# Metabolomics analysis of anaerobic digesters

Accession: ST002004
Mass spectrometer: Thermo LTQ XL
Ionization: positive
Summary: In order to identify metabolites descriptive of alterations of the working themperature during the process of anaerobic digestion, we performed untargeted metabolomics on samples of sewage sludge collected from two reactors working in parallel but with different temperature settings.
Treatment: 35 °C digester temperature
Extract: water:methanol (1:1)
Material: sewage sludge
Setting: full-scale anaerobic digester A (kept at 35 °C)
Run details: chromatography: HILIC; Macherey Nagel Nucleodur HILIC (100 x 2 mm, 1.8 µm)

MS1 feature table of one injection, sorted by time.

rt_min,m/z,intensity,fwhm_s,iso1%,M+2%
7.13,371.299,8.1e3,7,-,-
7.15,164.106,2.9e4,11,-,-
7.15,362.326,2.4e4,10,-,-
7.15,630.440,1.8e4,14,-,-
7.15,600.431,1.2e4,4,-,-
7.15,624.442,1.1e4,6,-,-
7.16,60.044,3.6e5,11,-,-
7.16,244.263,2.4e5,6,11,-
7.16,118.086,3.6e4,9,-,-
7.16,274.279,2.1e4,5,-,-
7.16,111.066,1.7e4,6,-,-
7.16,303.308,1.7e4,15,-,-
7.16,344.167,1.6e4,14,-,-
7.16,746.526,1.2e4,8,-,-
7.16,331.340,1.1e4,13,-,-
7.18,688.485,1.5e4,11,-,-
7.19,79.989,2.6e5,30,-,-
7.19,320.294,1.0e4,11,-,-
7.19,569.313,9.8e3,13,-,-
7.19,164.171,9.5e3,20,-,-
7.19,571.411,9.1e3,9,-,-
7.21,64.015,1.3e5,17,-,-
7.21,218.211,8.1e4,12,-,-
7.21,260.258,1.2e4,7,-,-
7.22,564.358,7.5e4,23,32,-
7.22,585.287,4.4e4,14,-,-
7.22,247.209,2.0e4,20,-,-
7.22,288.118,1.4e4,5,-,-
7.22,214.253,1.2e4,12,-,-
7.22,314.269,1.2e4,9,-,-
7.22,112.050,1.1e4,12,-,-
7.22,542.389,1.1e4,7,-,-
7.22,513.368,7.9e3,6,-,-
7.24,164.116,1.2e4,12,-,-
7.25,288.253,1.5e5,13,14,-
7.25,572.399,2.1e4,13,-,-
7.25,228.268,1.7e4,11,-,-
7.27,278.211,2.1e4,10,-,-
7.27,199.039,9.9e3,8,-,-
7.27,96.921,9.3e3,8,-,-
7.28,200.237,8.1e4,6,-,-
7.28,482.404,1.1e4,15,-,-
7.28,225.134,1.1e4,15,-,-
7.30,302.268,9.3e4,6,19,-
7.30,186.221,5.1e4,8,-,-
7.30,337.125,3.0e4,19,-,-
7.30,514.357,2.4e4,12,-,-
7.30,461.271,1.7e4,13,-,-
7.30,588.408,1.3e4,7,-,-
7.30,364.091,1.2e4,11,-,-
7.30,519.313,1.1e4,13,-,-
7.30,272.258,8.3e3,9,-,-
7.31,246.206,1.5e5,26,-,-
7.31,334.295,5.1e4,8,-,-
7.31,146.094,1.3e4,10,-,-
7.33,164.106,3.1e4,11,-,-
7.33,114.091,2.3e4,13,-,-
7.33,668.467,1.2e4,6,-,-
7.34,456.316,2.0e4,13,-,-
7.34,316.196,2.0e4,19,-,-
7.34,690.480,1.5e4,5,-,-
7.34,60.063,1.3e4,50,-,-
7.35,398.274,1.3e4,13,-,-
7.35,398.002,1.1e4,19,-,-
7.37,601.282,1.4e4,27,-,-
7.37,682.521,1.4e4,7,-,-
7.38,608.384,7.7e4,19,30,-
7.38,580.353,4.2e4,20,-,-
7.38,359.239,4.1e4,12,-,-
7.38,321.152,3.2e4,24,-,-
7.38,562.342,1.9e4,25,-,-
7.38,326.067,1.3e4,21,-,-
7.38,378.321,1.2e4,8,-,-
7.38,630.318,9.9e3,5,-,-
7.40,286.274,2.7e5,6,16,-
7.40,79.989,2.4e5,10,-,-
7.40,146.980,1.0e4,12,-,-
7.40,151.096,8.1e3,10,-,-
7.41,403.230,3.5e4,12,-,-
7.41,202.216,1.3e4,7,-,-
7.41,334.273,8.7e3,5,-,-
7.43,130.159,3.0e5,5,7,-
7.43,629.314,4.3e4,10,-,-
7.43,303.141,2.2e4,23,-,-
7.43,501.785,1.1e4,7,-,-
7.44,361.162,1.7e4,8,-,-
7.46,123.091,1.4e5,47,-,-
7.46,165.109,1.3e5,8,-,-
7.46,360.737,4.1e4,21,-,-
7.46,438.379,1.5e4,7,-,-
7.46,359.211,1.4e4,10,-,-
7.46,323.206,1.3e4,11,-,-
7.46,329.149,1.3e4,10,-,-
7.46,359.253,1.1e4,4,-,-
7.47,279.170,6.2e4,11,19,-
7.47,345.188,4.6e4,12,-,-
7.47,286.119,4.4e4,4,-,-
7.47,286.108,2.7e4,14,-,-
7.47,340.237,1.7e4,7,-,-
7.47,297.126,1.1e4,17,-,-
7.47,81.044,9.7e3,7,-,-
7.49,319.115,1.1e5,21,-,-
7.49,298.186,9.7e4,23,-,-
7.49,359.221,3.7e4,17,-,-
7.49,359.216,1.8e4,15,-,-
7.49,286.122,1.4e4,18,-,-
7.49,199.038,1.1e4,5,-,-
7.50,458.347,1.6e4,28,-,-
7.52,268.096,2.6e4,10,-,-
7.52,679.485,1.9e4,17,-,-
7.52,321.113,9.7e3,7,-,-
7.53,738.568,6.2e4,35,-,-
7.53,359.744,1.2e4,18,-,-
7.55,624.379,2.7e4,18,-,-
7.55,673.340,2.4e4,18,-,-
7.55,606.368,2.0e4,21,-,-
7.56,340.259,1.8e5,10,45,-
7.56,361.229,7.1e4,22,-,-
7.56,661.495,1.5e4,8,-,-
7.58,287.116,1.4e5,6,-,-
7.58,299.189,1.7e4,23,-,-
7.58,502.373,1.1e4,11,-,-
7.59,698.485,7.3e4,4,51,-
7.59,265.154,2.7e4,10,-,-
7.59,399.357,1.8e4,10,-,-
7.59,320.118,1.7e4,21,-,-
7.59,66.149,1.4e4,39,-,-
7.60,737.565,1.4e5,34,-,-
7.60,652.410,6.7e4,9,30,-
7.60,361.731,3.6e4,17,-,-
7.60,287.146,2.4e4,15,-,-
7.60,279.159,1.8e4,38,-,-
7.60,358.270,1.7e4,19,-,-
7.60,286.106,1.7e4,28,-,-
7.60,194.694,1.1e4,69,-,-
7.60,306.264,1.0e4,11,-,-
7.62,79.989,2.8e5,15,-,-
7.62,81.987,1.7e4,27,-,-
7.62,325.073,1.6e4,15,-,-
7.62,398.002,1.2e4,11,-,-
7.63,645.309,1.6e4,23,-,-
7.63,264.195,1.4e4,12,-,-
7.63,780.455,1.0e4,17,-,-
7.65,755.432,2.1e4,15,46,-
7.65,704.506,1.3e4,10,-,-
7.65,326.067,1.3e4,12,-,-
7.65,262.201,1.2e4,32,-,-
7.66,146.093,2.1e4,18,-,-
7.66,261.159,1.4e4,11,-,-
7.68,362.232,1.7e4,6,-,-
7.69,754.439,2.4e4,23,-,-
7.72,717.366,2.6e4,10,-,-
7.72,286.105,1.8e4,5,-,-
7.72,650.396,1.4e4,19,-,-
7.74,753.435,6.0e4,23,-,-
7.74,140.001,5.1e4,18,-,-
7.74,331.172,2.3e4,11,-,-
7.74,380.254,1.7e4,9,-,-
7.74,269.099,1.1e4,6,-,-
7.74,391.284,8.7e3,17,-,-
7.75,696.437,4.7e4,16,35,-
7.75,155.154,3.3e4,14,-,-
7.75,414.321,1.8e4,20,-,-
7.75,81.987,1.7e4,15,-,-
7.75,274.237,1.0e4,20,-,-
7.77,60.044,3.4e5,5,-,-
7.77,123.091,2.9e5,8,-,-
7.77,712.432,1.6e4,23,-,-
7.77,739.572,1.3e4,37,-,-
7.77,146.980,1.3e4,20,-,-
7.77,694.421,1.2e4,13,-,-
7.77,151.096,8.9e3,5,-,-
7.77,167.110,8.3e3,13,-,-
7.78,359.224,1.8e4,6,-,-
7.78,166.116,8.7e3,7,-,-
7.80,689.335,1.3e4,9,-,-
7.80,438.379,1.2e4,7,-,-
7.80,124.086,1.1e4,32,-,-
7.80,337.211,1.0e4,10,-,-
7.80,318.180,9.3e3,7,-,-
7.81,161.107,2.3e4,5,-,-
7.81,81.044,9.0e3,16,-,-
7.83,165.109,2.1e5,12,-,-
7.83,247.209,1.9e4,28,-,-
7.83,122.096,1.3e4,6,-,-
7.83,178.133,1.2e4,11,-,-
7.83,381.726,8.9e3,12,-,-
7.84,79.989,3.1e5,11,-,-
7.84,164.106,5.9e4,9,-,-
7.84,192.141,3.6e4,15,-,-
7.84,740.464,3.1e4,13,-,-
7.84,164.100,1.3e4,8,-,-
7.84,370.295,1.2e4,41,-,-
7.84,390.214,8.7e3,14,-,-
7.86,379.248,4.5e4,20,42,-
7.86,761.394,2.0e4,10,-,-
7.86,668.406,1.7e4,29,-,-
7.86,59.061,1.2e4,4,-,-
7.86,400.178,9.9e3,5,-,-
7.87,246.206,1.8e5,23,-,-
